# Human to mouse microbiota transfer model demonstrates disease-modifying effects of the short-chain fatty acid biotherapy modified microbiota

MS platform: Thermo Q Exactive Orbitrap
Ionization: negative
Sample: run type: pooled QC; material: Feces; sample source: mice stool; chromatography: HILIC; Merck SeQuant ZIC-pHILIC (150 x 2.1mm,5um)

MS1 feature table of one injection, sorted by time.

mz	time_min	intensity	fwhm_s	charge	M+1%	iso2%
232.047	8.18	5.3e5	15	-	-	-
364.162	8.18	4.7e5	14	-	-	-
271.094	8.18	4.3e5	30	-	-	-
293.067	8.18	3.7e5	30	-	-	-
185.082	8.18	3.3e5	24	-	-	-
339.156	8.18	3.1e5	13	-	-	-
237.088	8.18	3.0e5	13	-	-	-
162.056	8.20	9.2e5	15	-	-	-
258.062	8.20	6.4e5	17	-	-	-
162.023	8.20	5.3e5	28	-	-	-
237.099	8.20	5.0e5	26	-	-	-
169.098	8.20	3.1e5	8	-	-	-
108.045	8.20	2.7e5	9	-	-	-
303.087	8.20	2.7e5	6	-	-	-
205.017	8.21	3.5e5	11	-	-	-
302.034	8.21	2.7e5	11	-	-	-
218.122	8.23	5.9e5	44	-	-	-
197.064	8.23	5.8e5	20	-	-	-
331.083	8.23	4.5e5	19	-	-	-
180.030	8.23	4.4e5	12	-	-	-
220.028	8.23	4.0e5	9	-	-	-
209.082	8.23	3.3e5	15	-	-	-
185.009	8.23	3.0e5	10	-	-	-
211.028	8.24	1.5e6	15	-	-	-
379.176	8.24	6.6e5	34	-	-	-
300.072	8.24	5.6e5	35	-	-	-
169.062	8.24	4.1e5	14	-	-	-
349.161	8.24	3.9e5	34	-	-	-
140.035	8.24	3.2e5	17	-	-	-
145.014	8.26	2.2e6	14	-	-	-
202.072	8.26	2.0e6	58	-	-	-
176.075	8.26	1.5e6	17	-	-	-
161.058	8.26	6.3e5	8	-	-	-
161.057	8.26	5.4e5	7	-	-	-
161.021	8.26	4.4e5	14	-	-	-
405.250	8.26	4.3e5	24	-	-	-
321.145	8.26	4.2e5	25	-	-	-
161.064	8.26	4.1e5	17	-	-	-
273.134	8.26	3.0e5	12	-	-	-
333.134	8.27	2.7e6	19	1	26	-
359.096	8.27	1.1e6	29	-	-	-
399.081	8.27	8.7e5	15	-	-	-
258.961	8.27	7.1e5	11	-	-	-
260.959	8.27	5.8e5	15	-	-	-
152.072	8.27	5.5e5	19	-	-	-
267.018	8.27	4.8e5	24	-	-	-
152.035	8.27	4.4e5	20	-	-	-
131.082	8.27	4.3e5	8	-	-	-
258.044	8.27	3.9e5	11	-	-	-
101.061	8.27	3.6e5	13	-	-	-
236.023	8.27	3.4e5	5	-	-	-
371.061	8.27	3.4e5	19	-	-	-
405.202	8.27	3.3e5	11	-	-	-
329.104	8.27	3.3e5	15	-	-	-
309.146	8.27	3.1e5	11	-	-	-
286.058	8.27	2.9e5	8	-	-	-
163.007	8.29	6.4e5	14	-	-	-
161.031	8.29	5.8e5	14	-	-	-
301.166	8.29	3.3e5	16	-	-	-
377.156	8.29	3.3e5	7	-	-	-
96.970	8.29	2.8e5	16	-	-	-
739.496	8.29	2.8e5	6	-	-	-
97.029	8.29	2.7e5	7	-	-	-
280.118	8.29	2.7e5	22	-	-	-
222.124	8.30	7.8e5	32	-	-	-
288.081	8.30	6.3e5	24	-	-	-
513.328	8.30	5.2e5	83	-	-	-
109.029	8.30	4.5e5	34	-	-	-
136.040	8.30	3.6e5	7	-	-	-
383.098	8.30	3.6e5	5	-	-	-
251.113	8.30	3.6e5	7	-	-	-
127.003	8.30	3.5e5	11	-	-	-
167.035	8.32	1.4e6	18	-	-	-
168.030	8.32	5.3e5	23	-	-	-
350.183	8.32	4.1e5	15	-	-	-
277.119	8.32	3.9e5	19	-	-	-
154.981	8.32	3.5e5	15	-	-	-
225.113	8.32	3.3e5	9	-	-	-
173.997	8.32	3.3e5	7	-	-	-
237.077	8.32	3.3e5	21	-	-	-
331.150	8.32	3.1e5	5	-	-	-
141.019	8.34	1.3e6	15	-	-	-
349.140	8.34	4.2e5	24	-	-	-
224.067	8.34	3.9e5	26	-	-	-
357.118	8.35	8.2e5	15	-	-	-
299.076	8.35	6.4e5	34	-	-	-
186.041	8.35	4.4e5	27	-	-	-
161.034	8.35	4.2e5	5	-	-	-
131.071	8.35	3.4e5	6	-	-	-
579.134	8.37	1.0e6	27	-	-	-
276.110	8.37	8.0e5	23	-	-	-
126.067	8.37	6.3e5	13	-	-	-
226.018	8.37	5.7e5	15	-	-	-
197.056	8.37	4.9e5	63	-	-	-
271.130	8.37	4.2e5	53	-	-	-
610.148	8.37	3.8e5	16	-	-	-
370.114	8.37	3.8e5	25	-	-	-
400.084	8.37	3.4e5	5	-	-	-
215.129	8.37	3.3e5	12	-	-	-
179.092	8.38	9.1e5	14	-	-	-
